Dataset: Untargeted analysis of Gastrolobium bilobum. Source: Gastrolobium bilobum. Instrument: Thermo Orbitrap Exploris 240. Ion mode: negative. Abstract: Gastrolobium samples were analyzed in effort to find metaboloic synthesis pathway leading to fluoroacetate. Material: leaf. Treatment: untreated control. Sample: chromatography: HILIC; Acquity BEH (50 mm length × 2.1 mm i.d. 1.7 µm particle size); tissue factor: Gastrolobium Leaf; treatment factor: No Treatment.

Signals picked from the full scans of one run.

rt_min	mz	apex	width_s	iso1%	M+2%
0.59	161.0456	9.8e4	3	-	-
0.59	189.0768	7.9e4	2	-	-
0.59	447.1345	6.9e4	3	-	-
0.59	344.9791	6.8e4	12	-	-
0.59	190.0767	5.0e4	1	-	-
0.59	229.9372	3.3e5	25	-	-
0.59	247.9993	2.6e5	1	13	-
0.59	233.9296	2.0e5	25	-	-
0.59	171.0663	1.8e5	5	-	-
0.59	191.0733	1.4e5	2	-	-
0.59	290.0631	1.1e5	2	-	-
0.59	68.9958	9.9e4	4	-	-
0.59	201.0769	5.7e4	2	-	-
0.59	285.9086	5.5e4	10	-	-
0.59	356.1716	4.9e4	4	-	-
0.60	247.9630	3.7e5	2	-	-
0.60	185.0819	2.9e5	2	-	-
0.60	190.9653	1.9e5	2	-	-
0.60	118.9926	1.8e5	21	-	-
0.60	217.1081	1.8e5	2	-	-
0.60	132.8679	1.5e5	19	-	-
0.60	185.9625	1.5e5	2	-	-
0.60	325.1844	1.1e5	11	-	-
0.60	99.9258	7.3e4	9	-	-
0.60	57.9757	6.1e4	4	-	-
0.60	316.7392	5.4e4	5	-	-
0.60	163.0401	5.4e4	2	-	-
0.60	315.8335	5.3e4	6	-	-
0.60	203.9367	5.3e4	5	-	-
0.60	126.9050	5.2e4	1	-	-
0.60	173.9625	3.8e5	2	-	-
0.60	157.9676	2.3e5	2	-	-
0.60	201.9575	1.7e5	2	-	-
0.60	275.9060	8.6e4	12	-	-
0.60	188.9332	8.3e4	26	-	-
0.60	88.0040	5.6e4	2	-	-
0.60	280.1038	5.2e4	2	-	-
0.60	89.0244	3.6e5	6	-	-
0.60	318.9799	8.9e4	7	-	-
0.60	174.9626	4.8e4	2	-	-
0.60	245.9837	1.3e5	1	-	-
0.60	129.0193	1.1e5	2	-	-
0.60	80.9748	1.0e5	1	-	-
0.60	387.1299	8.8e4	2	-	-
0.60	119.9470	7.2e4	24	-	-
0.60	187.0976	4.9e4	3	-	-
0.61	188.9496	1.5e5	2	-	-
0.61	129.0557	1.2e5	3	-	-
0.61	404.1199	1.2e5	2	-	-
0.61	423.1792	1.0e5	3	34	39
0.61	212.9792	9.6e4	23	-	-
0.61	102.9488	9.2e4	9	-	-
0.61	297.1530	7.7e4	17	-	-
0.61	293.1762	6.2e4	5	-	-
0.61	249.9422	5.9e4	3	-	-
0.61	171.9469	1.3e5	3	-	-
0.61	229.9524	4.8e4	1	-	-
0.61	433.2081	3.7e5	3	23	-
0.61	129.9758	1.6e5	20	-	-
0.61	451.2017	1.5e5	3	16	-
0.61	80.9748	1.1e5	25	-	-
0.62	388.0887	2.2e5	2	20	-
0.62	98.9392	7.3e4	16	-	-
0.62	185.9474	5.1e4	12	-	-
0.62	93.0079	4.0e5	4	-	-
0.62	313.0903	1.2e5	3	-	-
0.62	300.1090	5.2e4	2	-	-
0.63	165.0226	7.3e4	7	-	-
0.63	91.0108	7.1e4	1	-	-
0.63	189.9316	6.8e4	28	-	-
0.63	286.0714	1.5e5	3	16	35
0.63	296.1001	4.4e5	6	11	-
0.63	231.0809	1.3e5	4	-	-
0.63	507.1143	7.1e4	4	-	-
0.64	170.0459	5.3e4	2	-	-
0.64	377.1819	5.8e4	4	-	-
0.64	227.0547	3.1e5	1	-	-
0.64	134.8946	1.5e5	20	-	-
0.64	227.0610	8.4e4	2	-	-
0.64	102.0196	7.6e4	3	-	-
0.64	362.8754	5.6e4	8	-	-
0.64	236.9529	4.8e4	3	-	-
0.65	215.0562	1.4e5	3	-	-
0.65	394.1719	5.6e4	4	-	-
0.65	174.0594	2.2e5	10	-	-
0.65	197.9632	1.7e5	13	-	-
0.65	93.0079	3.8e5	2	-	-
0.65	258.9551	5.8e4	2	-	-
0.66	244.0075	6.6e4	2	-	-
0.66	222.0256	2.7e5	3	8	-
0.66	273.0228	1.9e5	2	12	-
0.66	177.0404	7.5e4	4	-	-
0.66	241.9525	4.8e4	2	-	-
0.66	97.0294	1.2e5	3	-	-
0.67	281.0627	7.8e4	5	-	-
0.67	542.1159	1.1e5	3	25	-
0.67	541.1030	9.5e4	5	-	-
0.68	240.0361	3.3e5	4	-	-
0.68	232.1191	6.9e4	2	-	-
0.68	136.8917	6.0e4	16	-	-
0.68	482.1881	5.0e4	3	-	-
0.68	93.0078	3.9e5	1	-	-
0.68	540.0996	3.6e5	6	-	-
0.68	213.0171	1.1e5	4	-	-
0.68	295.1148	9.4e4	2	-	-
0.68	479.1190	6.7e4	4	-	-
0.68	386.8414	5.2e4	6	-	-
0.69	291.0335	1.4e5	4	-	-
0.69	173.9262	3.8e5	27	-	-
0.69	223.0572	5.6e5	3	7	-
0.69	274.0546	1.0e5	2	-	-
0.69	314.0131	4.9e4	9	-	-
0.69	153.8686	4.9e4	10	-	-
0.70	196.0382	1.4e5	3	-	-
0.70	198.0353	6.3e4	2	-	-
0.70	118.9242	5.7e4	16	-	-
0.70	87.0087	5.5e4	12	-	-
0.71	449.1857	9.1e4	3	-	-
0.72	135.0425	5.1e4	2	-	-
0.72	188.9417	9.7e4	13	-	-
0.72	421.1637	8.2e4	3	-	-
0.72	177.9031	5.3e4	11	-	-
0.72	212.0048	5.8e4	5	-	-
0.73	299.9192	1.2e5	24	-	-
0.73	93.0205	1.3e5	2	-	-
0.73	195.8109	8.8e4	5	-	-
0.73	231.9165	4.9e4	5	-	-
0.73	448.1825	4.1e5	3	-	-
0.73	164.8361	1.1e5	16	-	-
0.73	250.0569	9.1e4	2	-	-
0.73	286.9863	1.0e5	2	-	-
0.73	349.8672	6.5e4	18	-	-
0.73	147.0663	6.1e4	3	-	-
0.74	194.9058	1.3e5	14	-	-
0.74	390.8703	9.8e4	25	-	-
0.74	418.0993	7.4e4	4	-	-
0.74	170.8709	5.6e4	17	-	-
0.74	209.0432	1.1e5	2	-	-
0.74	389.1354	7.2e4	4	-	-
0.74	225.0171	5.7e4	2	-	-
0.74	181.0718	7.7e4	2	-	-
0.74	253.0678	7.6e4	4	-	-
0.75	160.8420	2.9e5	17	-	-
0.75	163.8974	6.5e4	8	-	-
0.75	162.0853	5.2e4	4	-	-
0.75	169.8340	1.3e5	6	-	-
0.75	197.8079	1.1e5	4	-	-
0.75	244.0045	1.0e5	3	-	-
0.75	199.8051	5.1e4	6	-	-
0.75	162.8391	2.6e5	21	-	-
0.75	171.8315	6.9e4	5	-	-
0.76	167.8367	1.1e5	10	-	-
0.76	134.0472	5.7e5	1	-	-
0.76	131.0350	4.2e5	1	-	-
0.76	213.8794	1.1e5	16	-	-
0.76	423.1792	6.4e4	3	-	-
0.77	173.0455	7.8e4	3	-	-
0.78	93.0079	4.0e5	3	-	-
0.78	230.9601	1.7e5	2	-	-
0.78	68.9958	7.3e4	19	-	-
0.78	216.0125	1.3e5	2	-	-
0.78	115.0401	9.8e4	3	-	-
0.79	498.0244	5.0e4	2	-	-
0.79	199.0225	6.0e4	3	-	-
0.79	323.0620	8.2e4	3	-	-
0.79	358.1015	5.2e4	4	-	-
0.79	174.9262	5.0e4	15	-	-
0.79	249.0437	1.1e5	7	-	-
0.80	338.0732	5.5e4	4	-	-
0.80	404.1199	5.3e4	3	-	-
0.80	365.0921	1.6e5	5	-	-
0.80	180.8997	1.1e5	23	-	-
0.81	128.9596	1.8e5	23	-	-
0.81	93.0079	4.0e5	2	-	-
0.81	357.0981	2.1e5	5	-	-
0.81	339.0665	1.1e5	4	-	-
0.81	415.0859	1.2e5	4	-	-
0.81	363.0808	9.0e4	5	-	-
0.81	326.9034	7.0e4	7	-	-
0.81	180.9731	5.3e4	15	-	-
0.81	227.0586	5.0e4	3	-	-
0.81	182.8967	5.4e4	11	-	-
0.82	258.9159	1.5e5	24	-	-
0.82	349.1035	4.8e4	4	-	-
0.83	289.1657	5.7e4	2	-	-
0.83	172.0252	6.6e4	18	-	-
0.84	231.9451	1.6e5	8	-	-
0.84	191.9320	5.1e4	4	-	-
0.84	298.0369	4.0e5	7	-	-
0.85	287.1501	5.4e4	3	-	-
0.85	227.0555	5.1e4	2	-	-
0.85	172.0209	1.3e5	6	-	-
0.85	388.0886	7.9e4	3	-	-
0.85	231.0774	6.1e5	13	-	-
0.85	88.0040	6.1e4	11	-	-
0.85	362.1094	5.1e4	4	-	-
0.85	235.0208	6.5e4	14	-	-
0.86	233.9434	1.1e5	7	-	-
0.86	198.0400	7.4e4	7	-	-
0.86	233.9724	3.2e5	7	-	-
0.86	262.9756	7.9e4	8	-	-
0.86	135.0443	6.8e4	3	-	-
0.86	180.0527	1.0e5	4	-	-
0.86	345.1191	9.0e4	3	-	-
0.86	72.9931	1.0e5	1	-	-
0.86	299.0652	8.4e4	7	-	-
0.86	80.0016	5.1e4	3	-	-
0.87	170.0239	3.1e5	7	-	-
0.87	155.8742	4.8e4	5	-	-
0.87	235.0583	1.5e5	3	-	-
0.87	448.1824	6.6e4	3	-	-
0.88	190.8425	5.6e4	3	-	-
0.88	146.0346	5.5e4	8	-	-
0.89	100.0040	3.9e5	2	-	-
0.89	157.0143	1.8e5	3	-	-
0.89	294.0736	6.4e4	8	-	-
0.89	173.0455	6.2e4	5	-	-
0.89	72.9931	1.9e5	4	-	-
0.90	127.9243	4.8e4	2	-	-
0.90	381.0676	6.5e4	2	-	-
0.90	274.0188	5.8e4	2	-	-
0.90	102.9568	5.4e4	24	-	-
0.91	223.0459	1.7e5	3	-	-
0.91	177.0405	2.8e5	3	-	-
0.91	213.0171	2.7e5	3	12	32
0.91	132.8679	1.4e5	8	-	-
0.91	129.9758	1.1e5	6	-	-
0.91	192.9287	8.9e4	4	-	-
0.92	137.0356	1.1e5	3	-	-
0.92	240.0361	5.1e5	3	9	-
0.92	291.0335	1.5e5	3	-	-
0.92	136.8630	6.8e4	1	-	-
0.92	339.0665	1.2e5	3	-	-
0.92	202.0734	5.6e4	2	-	-
0.92	337.0693	3.5e5	3	-	-
0.93	157.0506	1.0e5	4	-	-
0.93	150.0561	2.4e5	4	-	-
0.93	415.0858	1.4e5	2	-	-
0.93	99.0087	5.9e5	3	-	-
0.93	450.1983	1.2e5	3	28	-
0.93	134.8652	9.8e4	10	-	-
0.93	433.2081	9.6e4	4	-	-
0.93	338.0731	5.7e4	2	-	-
0.94	68.0016	1.1e5	4	-	-
0.94	336.9992	5.3e4	7	-	-
0.95	542.1145	4.7e4	2	-	-
0.95	349.0776	7.8e4	5	-	-
0.95	173.0819	1.2e5	2	-	-
0.95	226.0124	6.5e4	3	-	-
0.96	273.9421	8.3e4	2	-	-
0.96	254.0800	6.4e4	2	-	-
0.96	190.0544	5.5e4	2	-	-
0.96	332.0962	5.3e4	2	-	-
0.96	292.0310	5.5e5	8	-	-
0.96	253.0314	1.4e5	3	-	-
0.96	273.9610	5.4e4	1	-	-
0.96	237.0325	4.8e4	2	-	-
0.97	57.9757	5.4e4	1	-	-
0.97	204.0855	6.8e4	3	-	-
0.97	235.9986	6.2e4	2	-	-
0.97	318.9796	5.5e4	1	-	-
0.97	281.0991	3.7e5	3	10	-
0.97	202.0725	6.0e4	1	-	-
0.98	93.0206	1.3e5	3	-	-
0.98	337.0781	6.7e4	2	-	-
0.98	63.5043	6.1e4	1	-	-
0.98	345.9633	7.0e4	2	-	-
0.98	288.9493	4.8e4	2	-	-
0.98	219.1067	2.3e5	3	-	-
0.98	318.0286	1.5e5	3	-	-
0.98	353.1090	1.0e5	4	-	-
0.98	340.9215	8.0e4	6	-	-
0.98	227.0600	1.0e5	2	-	-
0.98	142.9290	8.4e4	1	-	-
0.99	393.1234	1.9e5	3	-	-
0.99	293.0346	7.0e4	4	-	-
0.99	63.5041	6.5e4	1	-	-
0.99	318.9318	6.4e4	3	-	-
0.99	352.0887	1.2e5	3	-	-
0.99	414.1017	1.1e5	3	-	-
0.99	446.0394	8.7e4	3	-	-
0.99	286.0908	1.8e5	2	-	-
0.99	337.0189	1.0e5	4	-	-
0.99	303.0811	1.3e5	3	-	-
1.00	307.9347	1.5e5	6	-	-
1.00	191.0143	8.3e4	3	-	-
1.00	227.9929	6.7e4	2	-	-
1.00	199.9603	6.6e4	3	-	-
1.00	365.0733	1.6e5	2	-	-
1.00	176.0645	1.1e5	2	-	-
1.00	63.5041	8.5e4	1	-	-
1.00	231.9393	8.1e4	3	-	-
1.00	452.9686	6.1e4	1	-	-
1.00	405.0941	2.2e5	4	-	-
1.00	257.9868	1.4e5	5	-	-
1.00	101.9338	1.4e5	12	-	-
1.00	66.0098	9.9e4	2	-	-
1.00	160.0616	8.2e4	3	-	-
1.01	554.9965	1.1e5	5	-	-
1.01	188.9418	6.5e4	1	-	-
1.01	116.9285	2.2e5	15	-	-
1.01	424.1081	2.2e5	4	-	-
1.01	63.5042	9.3e4	2	-	-
1.01	113.9910	8.7e4	1	-	-
1.01	384.9814	8.3e4	1	-	-
1.01	59.0133	8.1e4	2	-	-
1.01	435.9582	2.2e5	4	-	-
1.01	156.9754	1.2e5	3	-	-
1.01	232.0809	1.1e5	2	-	-
1.02	100.0120	3.6e5	3	-	-
1.02	309.0464	2.8e5	5	-	-
1.02	418.9552	1.8e5	4	-	-
1.02	369.0074	1.5e5	3	-	-
1.02	399.9355	1.1e5	5	-	-
1.02	132.9919	9.8e4	3	-	-
1.02	71.0138	5.8e5	4	-	-
1.02	447.9588	5.5e5	4	-	-
1.02	331.9478	5.1e5	5	-	-
1.02	272.9355	4.4e5	2	-	-
1.02	307.0171	2.0e5	6	-	-
1.02	102.9488	5.8e4	1	-	-
1.03	259.0071	2.9e5	5	-	-
1.03	393.0311	8.7e4	2	-	-
1.03	233.9363	7.7e4	1	-	-
1.03	180.8130	2.2e5	4	-	-
1.03	233.9298	1.3e5	1	-	-
1.03	189.0041	1.2e5	5	-	-
1.03	221.0189	1.1e5	4	-	-
1.03	113.9900	8.1e4	1	-	-
1.03	415.0129	2.5e5	3	-	-
1.03	332.9490	8.6e4	4	-	-
1.03	280.9159	8.1e4	2	-	-
1.04	308.9841	2.8e5	4	-	-
1.04	78.9191	2.2e5	3	-	-
1.04	272.9350	4.6e5	3	-	-
1.04	80.9170	2.7e5	3	-	-
1.04	230.9978	2.5e5	6	-	-
1.04	224.7628	2.0e5	4	-	-
1.04	503.1957	1.6e5	3	-	-
1.04	80.9161	1.2e5	4	-	-
1.04	256.9706	3.5e5	5	-	-
1.04	308.9556	1.8e5	4	-	-
1.04	401.9479	1.5e5	4	-	-
1.04	220.7666	1.4e5	3	-	-
1.04	197.0067	1.4e5	6	-	-
1.04	324.9578	1.4e5	3	-	-
1.04	489.1801	1.2e5	1	-	-
1.04	117.0193	1.2e5	4	-	-
1.04	402.9462	1.1e5	1	-	-
1.04	257.0231	1.1e5	4	-	-
1.04	182.9702	2.9e5	5	-	-
1.04	430.9870	1.8e5	4	-	-
1.04	356.0128	1.7e5	7	-	-
1.04	517.2112	1.3e5	3	-	-
1.04	448.9607	1.2e5	4	-	-
1.04	325.1845	1.1e5	3	-	-
1.04	348.0154	1.0e5	3	-	-
1.04	222.7648	2.8e5	4	-	-
1.04	410.0215	2.6e5	1	-	-
1.04	367.0883	1.8e5	6	-	-
1.04	242.0002	1.3e5	2	-	-
1.04	381.0309	1.2e5	4	-	-
1.04	368.0440	1.2e5	1	-	-
1.04	405.0061	1.1e5	2	-	-
1.04	56.7495	1.1e5	5	-	-
1.05	166.9962	4.9e5	5	-	-
1.05	112.0121	2.4e5	5	-	-
1.05	425.0031	1.4e5	4	-	-
1.05	78.9180	1.1e5	4	-	-
1.05	369.0072	8.7e4	2	-	-
1.05	61.9876	3.6e5	3	-	-
1.05	311.1689	1.4e5	4	-	-
1.05	178.8152	4.6e5	4	-	-
1.05	250.0028	3.0e5	6	-	-
1.05	130.0227	2.9e5	7	-	-
1.05	477.1039	2.6e5	4	-	-
1.05	272.0260	2.2e5	4	-	-
1.05	337.0188	1.5e5	2	-	-
1.05	176.8173	3.1e5	3	-	-
1.05	115.0037	1.9e5	2	-	-
1.05	329.0853	1.9e5	2	-	-
1.05	245.0071	1.3e5	3	-	-
1.06	339.0931	1.1e5	1	-	-
1.06	266.0894	9.4e4	4	-	-
1.06	93.0079	5.0e5	18	-	-
1.06	174.0169	2.6e5	3	-	-
1.06	202.0728	1.3e5	1	-	-
1.06	59.0136	9.4e4	1	-	-
1.06	147.0299	3.1e5	3	-	-
1.06	66.0098	8.7e4	3	-	-
1.07	83.0138	3.0e5	7	-	-
1.07	150.0561	2.9e5	2	-	-
1.07	368.0619	2.3e5	1	-	-
1.07	227.0541	1.6e5	4	-	-
1.07	280.0310	1.6e5	5	-	-
1.07	71.0138	5.9e5	4	-	-
1.07	275.0409	1.2e5	2	-	-
1.07	337.0776	9.5e4	3	-	-
1.07	291.0355	9.2e4	1	-	-
1.07	336.9989	2.7e5	2	-	-
